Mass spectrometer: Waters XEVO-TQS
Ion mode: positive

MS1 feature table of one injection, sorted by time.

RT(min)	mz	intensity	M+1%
1.78	138.873	6.7e6	-
1.78	139.001	6.5e6	-
1.78	139.065	6.2e6	-
1.78	139.193	5.8e6	-
1.78	56.065	5.5e6	-
1.78	56.193	5.4e6	-
1.78	128.498	5.3e6	-
1.78	172.686	5.0e6	-
1.78	221.995	3.8e6	-
1.78	128.690	2.9e6	-
1.78	173.775	2.9e6	-
1.78	183.637	1.9e6	-
1.82	138.809	7.2e6	-
1.82	138.937	6.7e6	-
1.82	139.449	6.5e6	-
1.82	139.321	5.8e6	-
1.82	344.427	5.5e6	-
1.82	139.385	5.3e6	-
1.82	138.617	5.2e6	-
1.82	138.681	4.6e6	-
1.82	344.619	3.5e6	-
1.82	212.390	3.4e6	-
1.82	344.683	3.1e6	-
1.82	205.153	3.1e6	-
1.82	174.415	1.9e6	-
1.85	344.170	8.3e6	-
1.85	344.555	6.3e6	-
1.85	344.298	6.2e6	-
1.85	344.363	6.0e6	-
1.85	344.042	5.6e6	-
1.85	344.491	5.5e6	-
1.85	343.914	5.1e6	-
1.85	343.850	5.0e6	-
1.85	344.106	4.7e6	-
1.85	344.234	4.6e6	-
1.85	343.978	4.4e6	-
1.85	327.202	4.2e6	-
1.85	343.786	4.0e6	-
1.85	211.941	3.1e6	-
1.85	327.266	2.8e6	-
1.89	140.026	1.2e7	-
1.89	140.090	1.0e7	-
1.89	139.834	1.0e7	-
1.89	139.577	9.0e6	-
1.89	139.898	8.1e6	-
1.89	139.706	8.0e6	-
1.89	140.282	7.9e6	-
1.92	139.962	9.7e6	-
1.92	140.154	9.4e6	-
1.92	129.779	8.9e6	-
1.92	130.163	8.5e6	-
1.92	140.218	8.1e6	-
1.92	129.907	7.2e6	-
1.92	130.420	7.1e6	-
1.92	129.651	5.4e6	-
1.92	267.460	4.9e6	-
1.92	251.003	2.9e6	-
1.95	139.770	1.0e7	-
1.95	388.287	7.6e6	-
1.95	130.099	7.3e6	-
1.95	388.159	7.2e6	-
1.95	388.095	6.8e6	-
1.95	388.479	6.6e6	-
1.95	388.543	6.5e6	-
1.95	388.031	6.4e6	-
1.95	388.415	6.3e6	-
1.95	387.903	6.1e6	-
1.95	388.351	5.9e6	-
1.95	387.775	5.7e6	-
1.95	387.839	5.7e6	-
1.95	212.005	3.7e6	-
1.95	250.939	3.1e6	-
1.95	278.474	2.5e6	-
1.95	199.902	2.2e6	-
1.99	278.538	4.5e6	-
1.99	189.016	2.6e6	-
1.99	205.217	2.4e6	-
2.02	212.325	3.3e6	-
2.02	153.154	3.3e6	-
2.02	198.557	3.2e6	-
2.02	268.484	2.8e6	-
2.02	153.218	2.5e6	-
2.02	251.131	2.4e6	-
2.06	179.090	6.3e7	-
2.06	178.962	6.2e7	-
2.06	179.154	5.7e7	-
2.06	179.282	5.7e7	-
2.06	178.898	5.7e7	-
2.06	178.834	5.4e7	-
2.06	178.770	5.2e7	-
2.06	179.346	5.0e7	-
2.06	178.642	4.4e7	-
2.06	181.075	4.2e7	-
2.06	181.139	3.7e7	-
2.06	180.883	3.7e7	-
2.06	180.947	3.6e7	-
2.06	181.203	3.6e7	-
2.06	181.011	3.6e7	-
2.06	58.755	3.2e7	-
2.06	181.331	3.0e7	-
2.06	59.972	3.0e7	-
2.06	59.715	2.7e7	-
2.06	60.228	2.4e7	-
2.06	178.514	2.2e7	-
2.06	59.395	2.1e7	-
2.06	178.450	1.2e7	-
2.06	147.454	1.2e7	-
2.06	162.184	1.2e7	-
2.06	145.533	1.2e7	-
2.06	60.420	8.6e6	-
2.06	180.371	7.8e6	-
2.06	178.386	7.5e6	-
2.06	164.361	7.5e6	-
2.06	163.849	6.9e6	-
2.06	164.169	6.8e6	-
2.06	56.001	6.6e6	-
2.06	180.179	6.6e6	-
2.06	56.065	6.5e6	-
2.06	58.434	6.4e6	-
2.06	180.243	6.2e6	-
2.06	55.809	5.7e6	-
2.06	173.647	5.6e6	-
2.06	146.046	5.2e6	-
2.06	144.124	4.9e6	-
2.06	61.124	4.7e6	-
2.06	153.026	4.1e6	-
2.06	60.740	3.9e6	-
2.06	60.676	3.8e6	-
2.06	189.272	3.5e6	-
2.06	222.059	3.3e6	-
2.06	250.875	2.4e6	-
2.06	152.962	2.3e6	-
2.09	145.405	3.7e7	-
2.09	59.203	3.3e7	-
2.09	58.883	3.3e7	-
2.09	59.139	3.3e7	-
2.09	60.100	2.9e7	-
2.09	180.627	2.5e7	-
2.09	60.356	2.1e7	-
2.09	147.390	2.0e7	-
2.09	58.563	1.9e7	-
2.09	161.671	1.2e7	-
2.09	146.302	7.5e6	-
2.09	56.129	7.2e6	-
2.09	55.937	6.7e6	-
2.09	56.193	6.3e6	-
2.09	56.321	6.3e6	-
2.09	162.440	6.2e6	-
2.09	145.789	6.1e6	-
2.09	146.238	6.0e6	-
2.09	432.018	5.5e6	-
2.09	55.616	5.4e6	-
2.09	432.402	4.9e6	-
2.09	111.399	4.6e6	-
2.09	199.454	4.4e6	-
2.09	222.251	4.3e6	-
2.09	144.188	4.3e6	-
2.09	142.908	4.3e6	-
2.09	161.415	4.2e6	-
2.09	432.210	4.0e6	-
2.09	60.868	3.8e6	-
2.09	432.146	3.8e6	-
2.09	164.425	3.6e6	-
2.09	60.548	3.5e6	-
2.09	182.356	3.4e6	-
2.09	82.900	3.3e6	-
2.09	144.060	3.1e6	-
2.09	128.947	3.0e6	-
2.09	173.903	2.5e6	-
2.12	145.277	6.5e7	-
2.12	145.341	6.2e7	-
2.12	179.026	5.6e7	-
2.12	179.218	5.6e7	-
2.12	178.706	5.1e7	-
2.12	180.819	3.4e7	-
2.12	180.755	3.3e7	-
2.12	59.075	3.2e7	-
2.12	179.474	3.2e7	-
2.12	178.578	3.2e7	-
2.12	59.267	3.0e7	-
2.12	59.844	2.9e7	-
2.12	147.326	2.9e7	-
2.12	181.395	2.8e7	-
2.12	59.331	2.8e7	-
2.12	59.779	2.7e7	-
2.12	60.292	2.4e7	-
2.12	180.563	2.3e7	-
2.12	179.538	2.3e7	-
2.12	145.469	2.3e7	-
2.12	181.459	2.1e7	-
2.12	59.523	1.6e7	-
2.12	59.459	1.5e7	-
2.12	179.602	1.4e7	-
2.12	181.523	1.4e7	-
2.12	161.863	1.3e7	-
2.12	58.499	1.2e7	-
2.12	162.248	1.1e7	-
2.12	146.366	9.6e6	-
2.12	180.435	9.5e6	-
2.12	181.587	8.9e6	-
